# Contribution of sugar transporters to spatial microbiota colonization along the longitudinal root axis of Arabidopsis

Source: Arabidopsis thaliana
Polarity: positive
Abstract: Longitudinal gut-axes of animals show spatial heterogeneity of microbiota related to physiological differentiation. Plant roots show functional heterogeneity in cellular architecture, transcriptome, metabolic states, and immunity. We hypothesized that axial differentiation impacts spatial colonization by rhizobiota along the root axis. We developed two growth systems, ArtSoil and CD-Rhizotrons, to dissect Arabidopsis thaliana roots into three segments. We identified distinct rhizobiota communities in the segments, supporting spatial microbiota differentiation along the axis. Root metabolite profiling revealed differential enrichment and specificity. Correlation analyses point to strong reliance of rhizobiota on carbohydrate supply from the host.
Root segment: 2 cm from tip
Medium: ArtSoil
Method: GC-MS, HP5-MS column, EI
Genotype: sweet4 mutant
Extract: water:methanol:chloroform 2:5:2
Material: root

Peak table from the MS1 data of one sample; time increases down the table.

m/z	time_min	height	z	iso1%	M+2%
243.1	11.48	2.9e3	-	-	-
271.0	11.48	2.0e3	1	31	-
211.0	11.51	1.8e3	1	20	25
342.1	11.51	1.1e4	1	36	17
327.0	11.51	2.4e3	-	-	-
142.0	11.52	2.5e3	-	-	-
102.0	11.53	3.2e3	-	-	-
245.0	11.53	1.7e3	-	-	-
205.1	11.53	1.0e4	1	22	-
220.1	11.53	9.6e3	-	-	-
217.1	11.53	7.5e3	1	24	16
221.1	11.53	3.8e3	-	-	-
204.0	11.53	1.7e3	-	-	-
222.0	11.53	1.5e3	-	-	-
143.0	11.54	2.3e3	-	-	-
319.0	11.54	1.9e3	1	34	23
291.1	11.54	1.8e3	-	-	-
201.1	11.54	1.5e3	-	-	-
189.0	11.54	1.5e3	-	-	-
117.0	11.54	6.8e3	-	-	-
83.1	11.54	4.3e3	-	-	-
317.1	11.54	1.8e3	-	-	-
231.1	11.55	2.5e3	-	-	-
66.9	11.55	2.0e3	-	-	-
191.0	11.55	4.5e3	1	21	-
232.0	11.57	5.6e3	1	22	12
186.0	11.57	2.1e3	-	-	-
275.1	11.57	1.9e3	-	-	-
242.1	11.57	3.1e3	-	-	-
214.0	11.57	2.2e3	-	-	-
100.0	11.60	3.8e3	-	-	-
116.0	11.60	2.2e3	-	-	-
243.2	11.61	4.5e3	1	29	-
295.1	11.62	6.7e3	1	28	18
281.0	11.62	3.6e3	1	27	20
267.0	11.62	3.1e3	1	31	-
208.0	11.62	2.3e3	-	-	-
209.0	11.62	1.8e3	1	19	-
207.0	11.63	8.6e3	-	-	-
341.0	11.63	4.7e3	1	33	27
355.0	11.63	4.3e3	1	30	25
66.9	11.63	1.9e3	-	-	-
219.1	11.63	7.0e3	-	-	-
215.1	11.65	2.1e3	-	-	-
83.1	11.66	3.5e3	-	-	-
159.0	11.66	2.3e3	-	-	-
217.1	11.69	1.2e4	1	22	12
292.1	11.69	7.2e3	1	30	12
220.0	11.69	3.5e3	-	-	-
205.0	11.69	3.7e3	1	24	-
66.9	11.69	1.9e3	-	-	-
204.0	11.70	3.6e3	-	-	-
383.2	11.73	4.2e3	1	27	-
363.1	11.73	1.7e3	-	-	-
169.1	11.73	5.9e3	1	21	15
83.0	11.74	2.7e3	-	-	-
201.0	11.74	2.3e3	-	-	-
229.0	11.75	1.7e3	-	-	-
129.0	11.75	4.7e3	-	-	-
247.1	11.75	2.8e3	1	28	-
186.0	11.75	1.7e3	-	-	-
100.0	11.76	3.9e3	-	-	-
198.0	11.76	3.9e3	-	-	-
257.1	11.76	2.4e3	-	-	-
157.0	11.76	1.7e3	-	-	-
288.0	11.76	1.7e3	-	-	-
156.0	11.76	3.1e3	-	-	-
304.0	11.76	1.8e3	-	-	-
185.0	11.76	2.4e3	-	-	-
184.0	11.78	5.6e3	-	-	-
224.0	11.78	3.4e3	-	-	-
221.0	11.79	1.6e3	-	-	-
279.0	11.79	1.6e3	-	-	-
130.1	11.79	9.6e3	-	-	-
110.0	11.79	4.6e3	-	-	-
70.0	11.79	5.1e3	-	-	-
66.9	11.79	2.1e3	-	-	-
132.0	11.80	6.1e3	-	-	-
159.0	11.80	1.9e3	-	-	-
118.1	11.80	3.2e3	-	-	-
114.0	11.80	1.8e3	-	-	-
250.1	11.80	7.4e3	1	26	12
91.0	11.80	6.9e3	-	-	-
105.0	11.80	5.7e3	-	-	-
104.0	11.80	3.2e3	-	-	-
65.0	11.80	1.6e3	-	-	-
84.0	11.81	8.3e3	-	-	-
116.0	11.81	2.6e3	-	-	-
143.9	11.81	1.9e3	-	-	-
102.0	11.81	4.1e3	-	-	-
83.0	11.82	2.4e3	-	-	-
243.0	11.82	1.5e3	-	-	-
153.0	11.82	2.3e3	-	-	-
272.1	11.82	2.8e3	-	-	-
369.0	11.83	2.1e3	1	30	-
332.0	11.87	1.8e3	-	-	-
99.0	11.88	1.5e3	-	-	-
71.1	11.88	5.1e3	-	-	-
85.1	11.88	4.2e3	-	-	-
128.0	11.92	3.6e3	-	-	-
202.0	11.92	1.8e3	-	-	-
130.0	11.93	1.2e4	-	-	-
143.0	11.93	3.9e3	-	-	-
244.0	11.93	3.0e3	-	-	-
233.1	11.93	3.0e3	-	-	-
144.0	11.93	2.7e3	-	-	-
186.0	11.93	2.2e3	-	-	-
114.0	11.93	1.7e3	-	-	-
190.0	11.93	1.6e3	-	-	-
142.0	11.93	1.5e3	-	-	-
74.1	11.93	1.0e4	-	-	-
157.0	11.93	3.9e3	-	-	-
261.1	11.93	3.3e3	1	22	-
129.0	11.93	3.2e3	-	-	-
277.1	11.93	2.5e3	-	-	-
204.0	11.93	1.9e3	-	-	-
145.0	11.93	1.9e3	-	-	-
215.0	11.93	1.9e3	-	-	-
153.9	11.93	1.6e3	-	-	-
191.1	11.93	8.1e3	1	21	13
100.0	11.93	4.7e3	-	-	-
218.1	11.93	4.4e3	-	-	-
115.0	11.93	4.4e3	-	-	-
221.1	11.93	3.6e3	-	-	-
141.0	11.93	3.5e3	-	-	-
291.1	11.93	2.6e3	1	27	21
177.0	11.93	2.3e3	1	21	-
89.0	11.93	2.2e3	-	-	-
243.0	11.93	1.9e3	-	-	-
158.0	11.93	1.9e3	-	-	-
231.1	11.94	8.1e3	1	27	-
393.1	11.94	3.8e3	1	37	22
101.0	11.94	3.1e3	-	-	-
333.1	11.94	2.8e3	1	33	-
305.1	11.94	2.5e3	-	-	-
259.1	11.94	2.3e3	-	-	-
423.2	11.94	2.2e3	-	-	-
189.0	11.94	2.2e3	-	-	-
321.1	11.94	2.0e3	-	-	-
163.0	11.94	2.0e3	-	-	-
219.0	11.94	1.7e3	-	-	-
103.0	11.94	7.2e3	-	-	-
104.0	11.94	1.5e3	-	-	-
66.9	11.94	1.7e3	-	-	-
299.0	11.95	1.8e3	-	-	-
373.0	11.96	2.0e3	1	41	24
155.0	11.96	2.3e3	-	-	-
253.0	11.97	5.7e3	-	-	-
227.0	11.98	2.7e3	1	26	-
66.8	11.98	1.7e3	-	-	-
363.1	11.99	1.9e3	1	27	-
211.0	11.99	7.6e3	1	18	13
283.0	11.99	2.9e3	1	31	-
189.0	12.01	1.7e3	-	-	-
217.1	12.01	7.5e3	-	-	-
204.0	12.01	1.9e3	-	-	-
233.0	12.02	2.0e3	-	-	-
157.0	12.02	4.4e3	-	-	-
156.0	12.03	5.4e3	-	-	-
327.1	12.04	3.3e3	-	-	-
244.1	12.06	4.3e3	-	-	-
295.1	12.07	3.2e3	1	29	-
310.1	12.07	2.8e3	-	-	-
219.0	12.10	1.9e3	-	-	-
292.1	12.10	2.3e3	-	-	-
215.0	12.12	1.8e3	-	-	-
142.1	12.13	9.5e3	-	-	-
216.1	12.13	3.4e3	-	-	-
188.0	12.13	2.9e3	-	-	-
70.1	12.13	4.4e3	-	-	-
143.0	12.13	2.2e3	-	-	-
186.0	12.17	1.8e3	-	-	-
245.1	12.17	7.3e3	-	-	-
203.1	12.17	4.4e3	-	-	-
115.0	12.18	6.5e3	-	-	-
114.0	12.18	5.8e3	-	-	-
174.1	12.18	5.6e3	-	-	-
214.0	12.18	3.5e3	-	-	-
86.0	12.18	3.2e3	-	-	-
99.0	12.18	2.5e3	-	-	-
155.1	12.18	2.4e3	-	-	-
135.0	12.18	2.1e3	-	-	-
258.1	12.18	1.5e4	1	29	12
130.0	12.18	1.1e4	-	-	-
140.0	12.18	7.9e3	-	-	-
274.1	12.18	7.1e3	1	22	21
132.0	12.18	6.3e3	-	-	-
221.1	12.18	6.2e3	-	-	-
72.1	12.18	6.1e3	-	-	-
113.0	12.18	5.6e3	-	-	-
202.1	12.18	4.9e3	-	-	-
85.1	12.18	4.5e3	-	-	-
150.0	12.18	3.2e3	-	-	-
159.0	12.18	3.1e3	-	-	-
102.0	12.18	3.0e3	-	-	-
244.0	12.18	3.0e3	-	-	-
116.0	12.18	2.9e3	-	-	-
172.0	12.18	2.7e3	-	-	-
83.0	12.18	2.4e3	-	-	-
189.0	12.18	2.3e3	-	-	-
